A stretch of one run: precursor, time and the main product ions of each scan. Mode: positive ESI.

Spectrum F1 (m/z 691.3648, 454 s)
691.366 ... 10000
689.588 ... 565
689.492 ... 468
689.452 ... 404
653.368 ... 549
614.837 ... 549
591.436 ... 614
590.433 ... 582
573.427 ... 436
572.423 ... 1293
571.418 ... 3958
527.397 ... 549
523.370 ... 420
483.374 ... 452
391.275 ... 485
368.156 ... 420
366.140 ... 485
365.135 ... 1550
361.001 ... 388
310.133 ... 517
288.157 ... 388
239.085 ... 614
203.102 ... 388
195.060 ... 549
159.081 ... 485
143.083 ... 420
142.935 ... 565
89.062 ... 452

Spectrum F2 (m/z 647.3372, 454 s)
647.336 ... 10000
645.449 ... 675
567.448 ... 736
567.377 ... 675
552.462 ... 644
543.400 ... 1687
529.402 ... 1013
527.395 ... 1687
455.344 ... 644
366.126 ... 644
365.147 ... 644
347.244 ... 859
337.104 ... 5278
335.202 ... 644
333.238 ... 675
332.304 ... 644
318.210 ... 798
309.173 ... 675
285.275 ... 706
281.243 ... 644
265.087 ... 675
213.105 ... 644
200.963 ... 706
175.090 ... 675
167.102 ... 675
160.950 ... 613
149.059 ... 1381
106.080 ... 736

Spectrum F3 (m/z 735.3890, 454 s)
735.396 ... 10000
733.549 ... 483
733.490 ... 630
637.463 ... 462
635.473 ... 588
634.456 ... 735
633.464 ... 883
616.447 ... 1807
615.445 ... 3088
615.380 ... 483
574.482 ... 756
536.232 ... 462
483.377 ... 525
470.275 ... 588
436.337 ... 420
395.241 ... 462
391.277 ... 420
365.164 ... 504
351.287 ... 567
347.245 ... 1050
327.267 ... 483
287.154 ... 672
281.179 ... 441
177.132 ... 525
175.101 ... 462
150.131 ... 483
149.128 ... 525
142.932 ... 483

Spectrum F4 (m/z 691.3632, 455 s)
691.365 ... 10000
689.496 ... 653
681.462 ... 361
680.987 ... 448
612.482 ... 312
591.434 ... 439
573.413 ... 292
572.421 ... 741
571.419 ... 2115
523.352 ... 380
475.242 ... 263
387.270 ... 273
381.106 ... 312
377.222 ... 244
366.136 ... 702
365.133 ... 1969
352.201 ... 244
347.255 ... 555
337.097 ... 322
309.209 ... 253
298.168 ... 244
283.111 ... 429
239.087 ... 507
217.188 ... 244
199.088 ... 244
188.098 ... 263
184.954 ... 263
177.083 ... 331

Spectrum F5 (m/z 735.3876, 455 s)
735.393 ... 10000
732.437 ... 415
694.934 ... 361
655.494 ... 428
655.445 ... 321
650.485 ... 321
635.458 ... 643
634.458 ... 576
633.455 ... 415
616.432 ... 643
615.440 ... 1941
598.473 ... 361
479.325 ... 428
391.189 ... 294
347.258 ... 670
337.107 ... 308
325.273 ... 294
283.111 ... 281
283.076 ... 294
263.094 ... 361
252.042 ... 294
239.092 ... 670
222.052 ... 308
211.131 ... 281
195.069 ... 308
163.109 ... 308
151.039 ... 294
109.101 ... 294

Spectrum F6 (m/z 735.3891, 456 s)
735.393 ... 10000
733.514 ... 544
715.434 ... 349
656.500 ... 404
655.503 ... 391
647.335 ... 349
617.441 ... 684
616.446 ... 1381
615.443 ... 2524
575.473 ... 349
571.424 ... 377
444.087 ... 349
367.281 ... 307
347.264 ... 684
337.098 ... 656
334.053 ... 335
333.766 ... 404
325.145 ... 307
320.743 ... 321
305.178 ... 391
285.318 ... 321
283.140 ... 321
283.110 ... 321
265.162 ... 656
235.093 ... 349
195.058 ... 363
111.085 ... 335
105.030 ... 307

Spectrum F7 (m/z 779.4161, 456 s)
779.420 ... 10000
777.503 ... 479
711.388 ... 479
699.466 ... 613
687.425 ... 690
679.529 ... 479
679.482 ... 555
678.485 ... 862
661.476 ... 555
660.473 ... 1763
659.468 ... 1628
656.349 ... 441
655.326 ... 441
621.892 ... 498
564.981 ... 517
538.287 ... 441
455.242 ... 441
451.310 ... 460
415.237 ... 920
221.082 ... 441
215.186 ... 421
201.126 ... 421
184.068 ... 421
181.107 ... 460
177.114 ... 460
149.057 ... 441
117.086 ... 479
101.063 ... 498

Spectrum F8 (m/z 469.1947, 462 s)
466.705 ... 3591
462.061 ... 1972
457.468 ... 2183
452.666 ... 1479
450.671 ... 5565
449.668 ... 6199
439.439 ... 2817
427.465 ... 2535
400.463 ... 1550
385.370 ... 2465
379.346 ... 4508
362.325 ... 2535
361.328 ... 2747
275.253 ... 4438
270.800 ... 1902
255.287 ... 1550
239.301 ... 2324
201.237 ... 2254
185.133 ... 1761
184.225 ... 2113
183.214 ... 1620
177.203 ... 10000
175.135 ... 1620
123.118 ... 3944
113.146 ... 1479
111.110 ... 2676
105.099 ... 5565

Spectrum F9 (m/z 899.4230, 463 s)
897.901 ... 298
896.992 ... 289
778.658 ... 840
777.649 ... 587
706.557 ... 470
705.569 ... 759
689.336 ... 262
578.487 ... 1663
577.481 ... 3713
529.426 ... 244
505.402 ... 461
466.478 ... 235
401.348 ... 406
379.325 ... 253
378.318 ... 2131
377.315 ... 4995
331.308 ... 280
255.236 ... 280
201.174 ... 587
183.159 ... 578
179.156 ... 271
178.150 ... 822
177.147 ... 10000
129.092 ... 479
123.083 ... 939
111.078 ... 1003
106.068 ... 262
105.066 ... 1509

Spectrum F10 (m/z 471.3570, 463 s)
466.018 ... 3166
455.480 ... 3673
454.487 ... 10000
453.480 ... 6966
426.470 ... 3166
425.472 ... 4178
342.355 ... 2659
289.959 ... 2659
262.201 ... 2659
254.752 ... 2786
245.305 ... 2786
229.265 ... 4053
192.244 ... 2659
188.218 ... 2659
180.168 ... 3038
177.225 ... 3546
177.143 ... 6332
163.206 ... 3166
161.185 ... 2659
159.168 ... 3546
157.067 ... 3038
145.107 ... 2786
139.052 ... 2913
135.156 ... 4433
125.134 ... 3038
119.126 ... 2786
109.137 ... 2659
105.066 ... 3925

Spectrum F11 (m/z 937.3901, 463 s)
933.923 ... 7300
917.697 ... 5408
851.877 ... 5951
812.630 ... 5408
731.708 ... 10000
598.501 ... 5408
583.530 ... 6220
412.296 ... 5951
398.282 ... 5951
354.330 ... 5408
321.287 ... 5677
298.262 ... 5951
295.320 ... 5951
293.317 ... 5677
267.245 ... 6758
245.226 ... 5677
241.238 ... 5408
205.167 ... 5677
201.168 ... 6220
193.188 ... 5951
193.157 ... 5408
183.156 ... 5408
175.188 ... 5408
167.139 ... 7843
157.136 ... 5139
129.106 ... 5677
122.134 ... 5951
111.076 ... 5951

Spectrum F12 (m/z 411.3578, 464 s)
411.361 ... 10000
396.418 ... 3875
396.329 ... 268
395.292 ... 329
378.408 ... 378
366.402 ... 426
360.264 ... 280
354.289 ... 402
352.397 ... 317
340.212 ... 280
256.162 ... 280
251.041 ... 414
231.144 ... 268
230.072 ... 305
208.120 ... 268
207.200 ... 292
207.180 ... 292
185.130 ... 256
177.090 ... 524
167.171 ... 305
159.122 ... 280
153.024 ... 256
147.079 ... 305
144.090 ... 292
143.088 ... 573
127.133 ... 378
109.099 ... 305
105.032 ... 280

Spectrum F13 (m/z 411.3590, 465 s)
411.360 ... 10000
397.422 ... 469
396.927 ... 303
396.418 ... 2469
394.415 ... 359
393.348 ... 648
378.412 ... 372
321.210 ... 483
307.258 ... 331
278.087 ... 331
275.171 ... 359
273.186 ... 345
273.028 ... 428
251.044 ... 662
199.152 ... 345
197.131 ... 290
189.136 ... 303
184.122 ... 290
177.088 ... 855
176.025 ... 428
131.085 ... 386
128.058 ... 303
119.083 ... 345
107.968 ... 290
107.082 ... 303
107.051 ... 359
106.039 ... 290
95.051 ... 317

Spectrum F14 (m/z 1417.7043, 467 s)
1417.711 ... 10000
1415.777 ... 143
1414.788 ... 564
1414.747 ... 251
1413.753 ... 503
1412.762 ... 286
1041.508 ... 273
946.445 ... 147
945.433 ... 165
896.469 ... 152
841.414 ... 247
801.422 ... 126
601.295 ... 156
577.296 ... 139
495.239 ... 169
473.274 ... 165
441.193 ... 152
402.217 ... 143
401.214 ... 295
383.207 ... 226
379.197 ... 152
377.193 ... 147
273.172 ... 169
256.163 ... 182
255.158 ... 381
218.165 ... 126
201.110 ... 429
177.090 ... 381

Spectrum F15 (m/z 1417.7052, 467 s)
1417.710 ... 10000
1415.916 ... 152
1415.745 ... 213
1414.761 ... 740
1413.755 ... 588
1412.755 ... 294
1201.613 ... 208
1001.510 ... 172
892.486 ... 142
841.423 ... 162
801.391 ... 142
695.349 ... 198
641.316 ... 188
602.325 ... 162
484.003 ... 152
402.226 ... 182
401.225 ... 345
378.197 ... 172
377.195 ... 537
352.201 ... 147
273.169 ... 264
255.152 ... 203
202.113 ... 274
201.110 ... 512
184.103 ... 142
183.101 ... 213
177.090 ... 284
147.082 ... 142

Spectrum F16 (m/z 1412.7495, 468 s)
1412.759 ... 8569
1001.558 ... 2571
907.264 ... 2095
802.433 ... 2190
756.016 ... 2666
700.364 ... 2000
604.133 ... 2190
601.336 ... 3999
578.288 ... 3047
456.249 ... 2190
440.245 ... 2285
402.221 ... 3142
401.217 ... 10000
383.200 ... 3047
378.198 ... 2666
377.192 ... 9429
329.169 ... 2476
293.143 ... 3428
274.178 ... 3142
273.166 ... 3713
256.152 ... 2000
255.157 ... 3142
202.114 ... 3809
201.112 ... 9902
177.090 ... 5713
165.088 ... 2095
135.079 ... 2095
105.034 ... 6953

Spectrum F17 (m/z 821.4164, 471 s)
821.420 ... 10000
819.586 ... 942
819.534 ... 881
819.398 ... 851
818.550 ... 821
818.393 ... 1671
817.403 ... 2128
801.445 ... 942
761.525 ... 729
619.300 ... 942
618.290 ... 942
617.309 ... 1033
599.285 ... 1793
416.253 ... 699
412.370 ... 760
411.363 ... 6323
368.156 ... 790
367.154 ... 881
313.162 ... 699
299.205 ... 760
283.143 ... 790
258.129 ... 729
178.090 ... 1307
177.087 ... 2401
147.116 ... 729
117.097 ... 760
105.032 ... 1003
97.101 ... 699

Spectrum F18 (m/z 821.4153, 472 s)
821.422 ... 10000
819.534 ... 1372
819.400 ... 1274
818.602 ... 1046
818.504 ... 1111
818.395 ... 2581
817.407 ... 1896
617.290 ... 2517
601.301 ... 1111
600.288 ... 1013
599.274 ... 2222
580.297 ... 915
579.306 ... 1602
578.303 ... 883
499.272 ... 817
412.360 ... 1013
411.360 ... 4346
401.280 ... 883
366.133 ... 1013
255.122 ... 1046
201.110 ... 1307
189.026 ... 784
183.098 ... 1046
179.104 ... 784
177.087 ... 1863
125.025 ... 817
123.044 ... 1209
111.044 ... 1503

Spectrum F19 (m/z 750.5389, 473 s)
750.540 ... 10000
748.920 ... 980
747.578 ... 1103
746.615 ... 980
746.575 ... 1061
736.491 ... 980
729.582 ... 1143
411.389 ... 1061
393.307 ... 980
340.116 ... 898
337.098 ... 1470
327.760 ... 857
309.279 ... 1674
283.250 ... 1103
269.710 ... 939
248.140 ... 857
245.049 ... 939
243.176 ... 939
221.194 ... 857
219.008 ... 857
214.154 ... 1021
205.107 ... 857
177.114 ... 898
172.104 ... 1061
157.099 ... 898
119.086 ... 1061
115.104 ... 939
91.052 ... 857

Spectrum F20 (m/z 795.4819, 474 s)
795.486 ... 10000
793.556 ... 1021
793.436 ... 1149
792.666 ... 1320
630.349 ... 979
603.311 ... 1277
591.493 ... 1191
586.875 ... 936
577.300 ... 1320
452.684 ... 936
449.332 ... 1191
385.236 ... 1277
381.264 ... 936
359.156 ... 894
353.208 ... 894
309.284 ... 1277
295.185 ... 979
273.163 ... 979
270.164 ... 936
251.146 ... 1234
213.091 ... 894
183.095 ... 1532
177.089 ... 2170
123.048 ... 1107
111.041 ... 894
105.032 ... 1787
101.131 ... 1021
95.090 ... 979

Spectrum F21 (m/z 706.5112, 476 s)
706.518 ... 2340
703.546 ... 452
703.485 ... 468
702.565 ... 515
678.760 ... 421
560.792 ... 359
548.790 ... 374
542.443 ... 484
431.231 ... 421
406.165 ... 343
400.253 ... 374
377.323 ... 530
375.278 ... 343
369.141 ... 390
367.144 ... 1108
366.136 ... 2386
365.195 ... 437
365.135 ... 10000
364.196 ... 437
353.309 ... 343
283.260 ... 359
219.097 ... 359
197.128 ... 343
189.086 ... 359
178.091 ... 390
163.111 ... 593
107.086 ... 406
95.080 ... 343

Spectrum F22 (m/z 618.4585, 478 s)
618.462 ... 10000
616.569 ... 671
615.523 ... 1098
615.478 ... 640
601.333 ... 1433
565.742 ... 671
563.507 ... 610
382.227 ... 701
372.234 ... 701
307.181 ... 671
300.297 ... 701
289.288 ... 640
237.171 ... 701
225.022 ... 640
215.127 ... 823
211.142 ... 671
201.109 ... 823
199.124 ... 610
165.054 ... 732
157.099 ... 610
155.080 ... 762
147.082 ... 640
139.092 ... 640
134.973 ... 671
116.083 ... 579
115.077 ... 579
111.043 ... 732
107.086 ... 701

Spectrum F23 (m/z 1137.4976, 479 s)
1137.503 ... 10000
1134.740 ... 654
1118.105 ... 654
1084.574 ... 654
917.466 ... 784
745.344 ... 654
599.630 ... 751
595.455 ... 686
530.281 ... 686
521.205 ... 686
510.431 ... 654
507.301 ... 883
495.322 ... 784
377.210 ... 654
335.206 ... 784
321.213 ... 719
298.267 ... 883
267.150 ... 654
257.132 ... 850
255.240 ... 686
241.155 ... 686
215.031 ... 686
183.106 ... 654
177.086 ... 654
165.090 ... 751
163.099 ... 719
156.099 ... 817
111.043 ... 686

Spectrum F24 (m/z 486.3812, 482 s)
486.382 ... 10000
484.466 ... 676
466.402 ... 207
429.346 ... 317
427.356 ... 276
421.285 ... 317
417.243 ... 276
394.155 ... 331
346.241 ... 262
342.342 ... 276
337.109 ... 455
332.224 ... 276
300.293 ... 289
293.289 ... 262
273.258 ... 289
269.270 ... 317
235.075 ... 276
210.989 ... 331
179.085 ... 317
177.087 ... 276
133.085 ... 276

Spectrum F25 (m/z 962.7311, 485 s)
962.735 ... 10000
961.190 ... 703
960.742 ... 736
960.674 ... 669
867.596 ... 803
641.445 ... 703
632.398 ... 669
559.221 ... 703
550.211 ... 669
521.396 ... 703
397.335 ... 870
388.233 ... 803
369.262 ... 870
310.283 ... 769
289.235 ... 703
231.198 ... 769
211.171 ... 769
201.166 ... 635
196.128 ... 635
188.150 ... 703
178.160 ... 669
173.148 ... 1070
167.066 ... 635
151.112 ... 769
147.113 ... 635
117.090 ... 736
115.109 ... 669
93.071 ... 870

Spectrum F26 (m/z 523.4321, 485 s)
521.337 ... 1138
521.213 ... 10000
484.322 ... 1342
431.925 ... 935
405.369 ... 1179
337.105 ... 1342
285.218 ... 935
273.258 ... 975
267.199 ... 935
254.218 ... 1260
253.216 ... 2683
236.207 ... 1138
235.205 ... 6221
228.946 ... 1016
217.195 ... 3984
195.143 ... 1016
193.156 ... 1097
179.109 ... 975
169.122 ... 1504
151.152 ... 1382
151.105 ... 894
139.148 ... 975
139.083 ... 1179
133.104 ... 1504
122.102 ... 975
105.073 ... 1057
105.034 ... 935
93.065 ... 975

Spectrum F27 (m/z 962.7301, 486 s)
962.735 ... 10000
960.645 ... 954
947.707 ... 1172
945.709 ... 1063
924.611 ... 709
599.427 ... 1117
522.591 ... 572
498.287 ... 817
473.268 ... 599
461.337 ... 572
423.361 ... 599
410.283 ... 654
401.222 ... 599
384.205 ... 763
361.197 ... 627
289.242 ... 709
289.211 ... 681
285.181 ... 572
274.176 ... 654
233.168 ... 599
231.197 ... 845
177.164 ... 654
176.135 ... 681
174.150 ... 1090
173.152 ... 545
152.086 ... 572
129.093 ... 735
129.058 ... 654

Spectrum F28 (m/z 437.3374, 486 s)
437.340 ... 10000
435.312 ... 724
420.327 ... 450
419.371 ... 1017
389.292 ... 626
377.674 ... 450
353.059 ... 509
311.247 ... 450
305.226 ... 450
291.203 ... 431
285.188 ... 489
265.256 ... 450
255.170 ... 568
213.122 ... 528
209.122 ... 450
196.989 ... 489
191.137 ... 450
185.133 ... 626
177.103 ... 489
161.135 ... 842
149.129 ... 411
144.100 ... 431
135.111 ... 411
133.098 ... 626
121.062 ... 450
109.101 ... 822
107.083 ... 528
105.067 ... 861

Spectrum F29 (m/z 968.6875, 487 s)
968.693 ... 10000
966.882 ... 588
966.767 ... 616
965.763 ... 1848
965.718 ... 1008
965.448 ... 588
964.741 ... 1092
956.586 ... 672
952.648 ... 644
623.332 ... 980
521.373 ... 588
459.329 ... 616
453.458 ... 560
428.362 ... 588
365.183 ... 700
338.161 ... 588
327.239 ... 616
324.318 ... 616
264.266 ... 616
257.242 ... 560
237.223 ... 616
235.249 ... 644
233.146 ... 588
231.199 ... 644
184.022 ... 672
173.157 ... 756
131.084 ... 588
111.041 ... 728

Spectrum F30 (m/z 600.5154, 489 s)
598.460 ... 1151
584.510 ... 1071
583.514 ... 5356
582.509 ... 10000
565.502 ... 3770
564.498 ... 1786
550.388 ... 992
547.494 ... 1071
546.492 ... 2421
423.348 ... 952
358.294 ... 1031
340.281 ... 1230
328.276 ... 1310
326.264 ... 4841
312.250 ... 1270
281.143 ... 992
280.264 ... 1666
266.247 ... 1389
263.233 ... 1270
262.246 ... 1270
253.261 ... 952
239.233 ... 1428
209.104 ... 952
197.154 ... 1310
175.161 ... 1031
170.086 ... 1071
125.130 ... 992
123.113 ... 1031

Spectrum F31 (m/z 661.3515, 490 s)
661.355 ... 10000
658.847 ... 634
658.582 ... 937
624.494 ... 661
589.486 ... 634
582.417 ... 881
542.411 ... 1157
541.404 ... 4656
507.422 ... 1019
498.397 ... 634
460.381 ... 634
431.404 ... 688
365.130 ... 661
321.110 ... 634
318.305 ... 661
313.267 ... 937
310.282 ... 744
269.713 ... 688
269.172 ... 661
266.105 ... 634
265.104 ... 1212
243.167 ... 744
239.086 ... 634
223.144 ... 688
180.143 ... 661
175.150 ... 717
151.029 ... 826
91.056 ... 771

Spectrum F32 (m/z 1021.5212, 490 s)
1021.524 ... 10000
1019.551 ... 773
1019.498 ... 1520
1018.676 ... 1630
1018.499 ... 1989
1017.507 ... 1906
899.501 ... 801
881.365 ... 746
818.421 ... 1188
817.392 ... 2404
801.395 ... 1271
800.394 ... 1906
799.390 ... 2515
778.419 ... 829
745.350 ... 801
678.349 ... 884
642.307 ... 829
545.238 ... 939
505.180 ... 746
441.207 ... 718
423.198 ... 1575
309.277 ... 1050
178.091 ... 1105
177.088 ... 718
167.094 ... 884
111.040 ... 746
105.031 ... 1326
95.012 ... 746

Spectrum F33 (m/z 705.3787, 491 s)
705.384 ... 10000
703.512 ... 933
702.923 ... 671
702.459 ... 641
700.311 ... 699
687.470 ... 787
603.448 ... 641
601.428 ... 1021
586.439 ... 1195
585.431 ... 3293
378.331 ... 671
367.125 ... 641
366.138 ... 2157
365.135 ... 9912
343.177 ... 758
342.780 ... 787
309.272 ... 1050
296.187 ... 729
267.892 ... 758
261.256 ... 671
239.084 ... 641
173.149 ... 671
160.945 ... 612
135.102 ... 671
131.004 ... 641
130.075 ... 671
125.090 ... 671
93.071 ... 729

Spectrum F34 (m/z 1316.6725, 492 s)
1316.676 ... 7695
1199.593 ... 502
999.492 ... 511
945.440 ... 616
799.380 ... 660
777.409 ... 449
745.345 ... 731
583.302 ... 405
578.305 ... 687
577.297 ... 995
545.229 ... 449
455.258 ... 361
402.220 ... 651
401.214 ... 1311
383.204 ... 845
378.201 ... 1990
377.193 ... 10000
273.164 ... 467
256.157 ... 757
255.159 ... 2113
221.081 ... 361
202.111 ... 528
201.110 ... 1981
183.099 ... 739
178.091 ... 1478
177.089 ... 7578
111.042 ... 370
105.032 ... 1091

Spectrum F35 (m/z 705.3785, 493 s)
705.381 ... 10000
703.620 ... 712
703.520 ... 500
626.493 ... 731
625.429 ... 692
605.451 ... 731
587.440 ... 807
586.444 ... 1731
585.433 ... 4827
497.371 ... 577
452.113 ... 442
449.327 ... 442
406.322 ... 442
366.139 ... 1366
365.136 ... 5825
317.228 ... 519
309.276 ... 615
285.093 ... 461
283.113 ... 423
265.108 ... 500
249.228 ... 423
243.122 ... 442
239.087 ... 1346
237.060 ... 442
185.075 ... 500
163.072 ... 635
145.116 ... 538
139.077 ... 538

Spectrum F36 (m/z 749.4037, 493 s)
749.408 ... 10000
746.663 ... 551
746.515 ... 438
746.037 ... 454
743.039 ... 454
709.983 ... 421
706.485 ... 405
649.467 ... 454
647.476 ... 502
630.466 ... 811
629.456 ... 3354
356.778 ... 486
327.761 ... 389
322.312 ... 470
309.276 ... 681
308.241 ... 438
301.721 ... 454
298.739 ... 454
290.222 ... 421
283.113 ... 470
270.220 ... 502
269.717 ... 891
233.170 ... 389
231.195 ... 989
214.157 ... 421
185.131 ... 762
173.151 ... 1718
107.078 ... 373

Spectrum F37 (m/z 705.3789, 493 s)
705.384 ... 10000
703.640 ... 340
703.484 ... 351
702.630 ... 306
702.453 ... 430
685.505 ... 363
625.478 ... 317
625.425 ... 408
605.447 ... 442
603.437 ... 317
587.440 ... 317
586.437 ... 997
585.430 ... 2004
494.300 ... 283
398.377 ... 340
392.211 ... 408
366.135 ... 498
365.134 ... 4812
361.274 ... 260
309.281 ... 396
309.123 ... 260
239.083 ... 646
221.049 ... 306
193.044 ... 294
181.081 ... 272
151.033 ... 272
142.939 ... 374
133.086 ... 260

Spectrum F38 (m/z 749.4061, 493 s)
749.409 ... 10000
747.653 ... 570
746.652 ... 1168
746.565 ... 413
744.552 ... 370
665.441 ... 413
649.474 ... 940
648.476 ... 1011
647.462 ... 627
630.465 ... 826
629.457 ... 2864
541.394 ... 499
479.406 ... 570
366.144 ... 470
365.128 ... 456
347.288 ... 399
337.103 ... 612
330.238 ... 442
311.284 ... 399
298.743 ... 670
282.952 ... 427
269.715 ... 584
253.128 ... 385
232.189 ... 385
164.065 ... 370
121.095 ... 356
115.106 ... 385
95.086 ... 356

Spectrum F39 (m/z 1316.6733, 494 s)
1316.673 ... 10000
1200.626 ... 1143
1145.525 ... 1190
945.455 ... 1952
800.403 ... 1428
799.387 ... 1571
745.347 ... 1047
579.326 ... 1285
513.747 ... 1190
511.240 ... 1285
478.868 ... 1619
402.228 ... 1952
383.205 ... 2666
377.194 ... 9478
311.142 ... 1619
309.268 ... 1000
305.188 ... 1000
255.156 ... 2190
237.150 ... 1095
231.123 ... 1428
229.123 ... 1143
201.111 ... 1857
183.099 ... 1714
178.092 ... 1333
177.089 ... 3999
165.093 ... 1333
110.102 ... 1047
105.031 ... 1904

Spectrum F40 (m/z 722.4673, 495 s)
722.470 ... 928
720.629 ... 2218
720.419 ... 928
719.497 ... 1089
647.470 ... 1653
644.518 ... 1895
643.509 ... 4637
642.515 ... 10000
626.494 ... 968
549.787 ... 928
548.789 ... 968
412.365 ... 1371
361.235 ... 887
337.328 ... 1049
337.102 ... 928
284.269 ... 1613
283.260 ... 3306
251.155 ... 1129
234.204 ... 1008
234.176 ... 968
228.188 ... 928
215.016 ... 928
177.089 ... 1371
123.079 ... 968
113.133 ... 928
105.032 ... 1411
99.046 ... 887
95.084 ... 1129

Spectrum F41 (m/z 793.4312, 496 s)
793.438 ... 10000
791.673 ... 586
791.561 ... 525
790.701 ... 606
790.655 ... 566
789.692 ... 626
729.907 ... 485
694.497 ... 566
693.509 ... 646
692.503 ... 1232
691.488 ... 646
674.486 ... 728
673.487 ... 2283
569.920 ... 525
462.290 ... 768
443.358 ... 525
309.278 ... 1515
283.106 ... 465
278.150 ... 525
225.117 ... 485
201.101 ... 525
195.063 ... 485
177.087 ... 505
167.109 ... 586
156.076 ... 465
147.120 ... 545
135.076 ... 505
111.041 ... 465

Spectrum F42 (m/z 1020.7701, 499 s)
1020.778 ... 10000
1018.702 ... 390
1018.498 ... 1310
1017.629 ... 403
1017.504 ... 693
1003.739 ... 302
799.403 ... 302
686.490 ... 302
641.315 ... 340
632.478 ... 302
549.323 ... 365
545.247 ... 277
489.987 ... 277
365.126 ... 277
349.196 ... 290
327.127 ... 340
305.230 ... 290
289.229 ... 453
273.173 ... 290
231.196 ... 504
177.081 ... 315
173.152 ... 479
143.111 ... 327
133.058 ... 277
117.093 ... 277
117.066 ... 302
115.108 ... 491
97.068 ... 378

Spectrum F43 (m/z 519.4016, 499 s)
519.401 ... 6875
516.257 ... 2188
514.870 ... 1875
513.875 ... 3516
513.372 ... 5078
511.895 ... 3047
511.387 ... 3984
510.892 ... 10000
414.826 ... 1953
386.324 ... 2344
377.185 ... 4375
331.221 ... 1875
304.233 ... 1953
291.219 ... 2500
281.106 ... 1875
275.164 ... 1797
270.216 ... 1875
269.720 ... 1875
264.264 ... 2656
243.179 ... 1953
231.193 ... 4062
177.088 ... 7422
173.152 ... 8281
121.100 ... 1797
117.088 ... 1875
115.111 ... 2031
105.073 ... 1875
105.033 ... 3281

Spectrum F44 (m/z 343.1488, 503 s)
341.290 ... 718
340.399 ... 505
307.185 ... 665
282.280 ... 505
277.136 ... 692
268.122 ... 638
240.242 ... 585
223.127 ... 479
173.133 ... 585
171.109 ... 532
164.075 ... 2021
163.074 ... 10000
106.035 ... 532
105.032 ... 3376

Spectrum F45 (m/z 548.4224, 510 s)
548.425 ... 10000
546.493 ... 1050
546.406 ... 1207
545.364 ... 814
542.888 ... 1444
542.388 ... 3228
541.413 ... 1155
540.910 ... 1444
540.411 ... 4751
539.911 ... 8452
533.453 ... 761
485.351 ... 735
330.223 ... 709
322.274 ... 1102
298.735 ... 1102
295.221 ... 1759
281.249 ... 945
271.228 ... 1024
270.225 ... 1365
269.712 ... 1312
253.211 ... 866
235.199 ... 840
231.193 ... 840
177.133 ... 814
173.152 ... 1602
125.114 ... 709
117.090 ... 709
115.109 ... 2598

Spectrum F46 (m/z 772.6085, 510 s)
772.611 ... 10000
771.023 ... 774
770.588 ... 619
755.585 ... 1703
737.548 ... 774
600.297 ... 619
533.389 ... 681
517.290 ... 712
461.191 ... 743
408.344 ... 774
381.267 ... 619
375.705 ... 650
338.204 ... 743
329.244 ... 712
311.219 ... 836
276.200 ... 681
265.168 ... 743
243.171 ... 867
233.079 ... 681
213.160 ... 619
189.160 ... 681
177.102 ... 774
164.118 ... 805
161.129 ... 681
151.129 ... 743
149.097 ... 681
123.116 ... 681
117.088 ... 743

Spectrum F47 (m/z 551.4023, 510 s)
551.403 ... 10000
549.424 ... 6240
549.041 ... 1676
548.926 ... 6702
548.423 ... 6416
543.391 ... 2486
542.889 ... 4509
542.384 ... 5315
540.908 ... 5777
540.409 ... 5777
539.912 ... 6068
523.413 ... 1618
393.287 ... 1734
359.265 ... 1676
330.239 ... 2543
296.227 ... 4566
295.222 ... 3699
277.216 ... 4566
272.197 ... 2195
269.715 ... 2831
243.176 ... 3930
235.200 ... 1907
233.174 ... 2195
231.191 ... 2022
173.153 ... 7917
161.134 ... 2195
117.120 ... 1618
115.110 ... 2255

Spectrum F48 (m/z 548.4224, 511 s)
548.425 ... 10000
546.747 ... 491
546.477 ... 654
545.370 ... 675
542.896 ... 675
542.379 ... 1084
540.912 ... 2168
540.413 ... 2025
539.909 ... 3621
528.515 ... 470
515.469 ... 491
416.353 ... 491
385.800 ... 552
369.258 ... 777
327.758 ... 695
298.740 ... 1063
295.232 ... 1636
290.242 ... 757
273.199 ... 491
272.204 ... 573
270.219 ... 920
269.718 ... 470
184.775 ... 491
177.090 ... 511
173.152 ... 1575
157.109 ... 470
123.046 ... 777
115.110 ... 1186

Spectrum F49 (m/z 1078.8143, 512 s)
1078.814 ... 10000
1076.753 ... 685
1025.723 ... 307
849.321 ... 449
846.681 ... 473
806.297 ... 449
601.481 ... 567
538.046 ... 473
475.293 ... 497
444.275 ... 567
415.251 ... 449
347.277 ... 520
321.231 ... 449
301.217 ... 756
285.150 ... 473
275.227 ... 497
265.152 ... 544
255.227 ... 520
231.184 ... 449
196.139 ... 449
194.103 ... 591
173.151 ... 1205
115.112 ... 993

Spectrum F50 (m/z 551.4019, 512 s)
551.403 ... 9696
549.465 ... 5368
549.413 ... 4147
549.376 ... 1951
548.925 ... 9578
548.461 ... 9026
543.378 ... 1891
542.889 ... 3050
542.390 ... 5430
541.407 ... 2317
540.918 ... 3233
540.410 ... 10000
539.911 ... 8599
533.467 ... 2743
417.181 ... 1951
365.289 ... 2134
298.750 ... 1708
295.221 ... 4941
277.220 ... 1830
272.199 ... 1708
269.720 ... 2257
267.153 ... 1891
262.252 ... 3478
243.186 ... 2317
231.193 ... 1708
173.152 ... 3782
115.113 ... 3537
115.074 ... 2134

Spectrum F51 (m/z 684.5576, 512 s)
684.559 ... 10000
682.566 ... 2233
681.557 ... 2090
674.459 ... 546
668.533 ... 618
667.531 ... 3586
666.641 ... 1449
666.534 ... 760
618.550 ... 546
578.500 ... 546
568.492 ... 546
386.362 ... 570
369.254 ... 713
367.143 ... 879
366.137 ... 1401
364.245 ... 594
341.340 ... 831
302.706 ... 546
282.281 ... 546
267.166 ... 570
264.275 ... 570
241.177 ... 594
161.134 ... 570
149.131 ... 570
105.069 ... 570
101.060 ... 1188
99.080 ... 594
99.043 ... 641

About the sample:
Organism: Homo sapiens
Acquired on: maXis
Material: skin swab
Dataset: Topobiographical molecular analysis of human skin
